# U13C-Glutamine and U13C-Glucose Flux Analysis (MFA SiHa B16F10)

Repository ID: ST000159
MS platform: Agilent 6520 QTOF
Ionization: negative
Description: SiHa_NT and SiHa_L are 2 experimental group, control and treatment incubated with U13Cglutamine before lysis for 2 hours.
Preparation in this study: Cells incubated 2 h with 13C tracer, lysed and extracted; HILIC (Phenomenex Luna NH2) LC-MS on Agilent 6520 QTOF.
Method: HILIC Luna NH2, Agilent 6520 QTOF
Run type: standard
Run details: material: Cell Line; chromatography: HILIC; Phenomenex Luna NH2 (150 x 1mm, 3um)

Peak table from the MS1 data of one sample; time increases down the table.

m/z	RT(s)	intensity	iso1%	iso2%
248.044	788	1.0e3	-	-
1001.928	789	1.2e3	34	-
330.992	792	1.1e3	-	-
335.062	792	9.3e2	-	-
339.122	793	1.6e3	-	-
196.902	793	1.0e3	-	-
496.278	794	9.9e2	-	-
996.007	795	1.8e3	-	-
275.107	797	9.4e2	-	-
404.997	799	9.5e2	-	-
996.023	800	1.6e3	-	-
956.981	800	1.1e3	-	-
289.912	802	9.6e2	-	-
285.048	803	1.0e3	-	-
471.295	805	1.9e3	-	-
705.993	805	1.3e3	-	-
382.170	805	1.0e3	-	-
327.020	808	2.2e3	18	-
331.101	808	9.5e2	-	-
345.090	809	1.7e3	-	-
173.960	809	1.1e3	-	-
335.066	810	9.7e2	-	-
956.968	812	9.4e2	-	-
1001.923	813	1.8e3	-	-
258.922	813	1.2e3	-	-
268.902	813	1.1e3	-	-
497.303	813	1.0e3	-	-
248.973	814	1.4e3	-	-
289.062	814	1.3e3	-	-
497.310	814	1.2e3	-	-
250.982	814	9.6e2	-	-
345.017	815	1.1e3	-	-
274.054	819	2.1e3	-	-
339.034	819	1.9e3	-	-
294.890	819	1.4e3	-	-
248.974	823	1.1e3	-	-
265.151	823	1.1e3	-	-
326.025	824	1.2e3	-	-
312.901	824	1.1e3	-	-
441.135	825	9.3e2	-	-
287.914	826	1.8e3	-	-
249.039	827	2.4e3	-	-
365.891	828	1.0e3	-	-
442.867	830	1.1e3	-	-
390.961	830	1.0e3	-	-
274.881	831	1.4e3	-	-
258.925	831	1.2e3	-	-
176.046	832	1.6e3	-	-
268.903	833	1.1e3	-	-
866.006	834	1.4e3	-	-
173.957	834	1.2e3	-	-
285.048	836	1.2e3	-	-
346.879	838	1.3e3	-	-
258.921	839	1.5e3	-	-
289.059	840	1.4e3	-	-
248.972	840	1.2e3	-	-
409.193	841	2.5e3	-	-
337.898	841	1.4e3	-	-
253.018	842	1.7e3	-	-
497.302	842	9.7e2	-	-
261.057	843	1.2e3	-	-
289.908	844	9.8e2	-	-
410.192	844	9.3e2	-	-
248.045	844	9.2e2	-	-
176.046	846	1.7e3	-	-
345.013	846	1.5e3	-	-
258.075	847	1.0e3	-	-
412.824	848	1.4e3	-	-
496.277	849	1.1e3	-	-
289.062	852	1.1e3	-	-
288.068	856	1.1e3	-	-
327.022	857	1.8e3	-	-
345.088	857	1.3e3	-	-
261.058	858	1.2e3	-	-
404.992	858	9.7e2	-	-
335.902	860	1.4e3	-	-
173.960	861	1.3e3	-	-
366.887	863	1.9e3	30	-
490.801	863	1.3e3	-	-
289.059	863	1.3e3	-	-
256.087	863	1.0e3	-	-
256.961	864	1.2e3	-	-
956.973	864	1.2e3	-	-
430.835	866	1.6e3	-	-
390.969	867	1.4e3	-	-
248.974	867	1.2e3	-	-
496.281	867	9.3e2	-	-
345.015	869	1.5e3	-	-
534.813	870	1.2e3	-	-
366.889	872	1.8e3	-	-
345.087	872	1.4e3	-	-
346.879	872	1.1e3	-	-
256.965	872	1.1e3	-	-
293.891	873	2.5e3	-	-
294.890	873	2.0e3	-	-
402.999	873	1.2e3	29	-
311.901	874	1.4e3	-	-
389.118	874	9.8e2	-	-
371.867	877	1.3e3	-	-
285.049	877	1.1e3	-	-
398.865	877	1.1e3	-	-
490.800	879	1.3e3	-	-
211.066	880	1.2e3	-	-
366.887	881	2.2e3	22	-
442.867	881	1.1e3	-	-
268.903	884	1.1e3	-	-
999.920	885	2.3e3	23	87
705.992	885	2.1e3	-	-
866.004	885	2.0e3	-	-
691.974	885	1.9e3	-	-
1040.038	885	1.6e3	20	-
1033.988	885	1.1e3	-	-
982.991	886	1.2e3	-	-
339.119	888	1.2e3	-	-
248.971	888	1.0e3	-	-
339.125	893	1.7e3	-	-
490.803	893	1.3e3	-	-
335.069	893	1.1e3	-	-
390.966	894	1.4e3	-	-
496.277	894	1.1e3	-	-
312.988	895	2.3e3	-	-
253.021	895	2.2e3	-	-
335.063	895	1.2e3	-	-
430.836	897	2.1e3	-	-
345.085	897	1.5e3	-	-
250.077	897	1.1e3	-	-
256.962	898	1.4e3	-	-
471.295	898	1.3e3	-	-
353.859	898	1.1e3	-	-
476.839	898	1.1e3	-	-
287.912	899	2.0e3	-	-
327.022	900	1.5e3	-	-
339.032	900	1.5e3	-	-
312.901	905	1.4e3	-	-
289.061	907	1.3e3	-	-
250.983	907	9.1e2	-	-
356.998	908	1.1e3	-	-
256.961	909	1.4e3	-	-
365.890	910	1.0e3	-	-
209.935	910	9.2e2	-	-
196.904	911	1.4e3	-	-
311.905	912	1.5e3	-	-
377.271	913	9.3e2	-	-
414.872	915	1.4e3	-	-
330.996	916	1.4e3	-	-
456.829	916	1.3e3	-	-
412.825	917	1.8e3	30	-
345.089	917	1.2e3	-	-
265.149	918	1.9e3	-	-
325.140	918	1.0e3	-	-
268.901	920	1.0e3	-	-
497.305	921	1.0e3	-	-
398.864	923	1.5e3	-	-
337.899	924	2.4e3	-	-
356.995	924	1.2e3	-	-
174.957	926	2.2e3	-	-
272.089	926	1.1e3	-	-
294.891	927	2.3e3	-	-
311.902	927	1.8e3	-	-
371.869	927	1.4e3	-	-
402.999	927	1.0e3	-	-
372.868	928	1.2e3	-	-
274.881	929	2.2e3	-	-
196.904	929	1.4e3	-	-
476.842	929	1.3e3	-	-
248.973	929	1.2e3	-	-
442.869	929	9.3e2	-	-
335.065	930	9.2e2	-	-
434.974	932	1.0e3	-	-
285.049	933	1.2e3	-	-
412.826	934	1.5e3	-	-
496.279	935	1.1e3	-	-
258.077	935	9.9e2	-	-
177.042	935	9.4e2	-	-
534.809	937	2.0e3	-	-
274.055	937	1.6e3	-	-
285.053	937	1.1e3	-	-
473.846	938	1.3e3	-	-
289.909	939	1.2e3	-	-
256.965	939	1.1e3	-	-
345.084	939	1.0e3	-	-
395.870	940	1.6e3	-	-
535.811	940	1.1e3	-	-
397.866	941	1.8e3	-	-
155.947	941	1.1e3	-	-
136.938	944	2.2e3	-	-
339.123	946	1.7e3	-	-
414.875	946	1.5e3	-	-
345.090	946	1.1e3	-	-
312.987	947	2.3e3	-	-
311.905	947	1.4e3	-	-
327.028	947	1.3e3	-	-
366.888	948	2.0e3	-	-
338.898	948	1.9e3	-	-
456.833	948	1.3e3	49	43
173.959	949	2.2e3	-	-
475.842	950	1.4e3	-	-
209.935	950	1.4e3	-	-
128.035	950	9.3e2	-	-
705.992	951	1.3e3	-	-
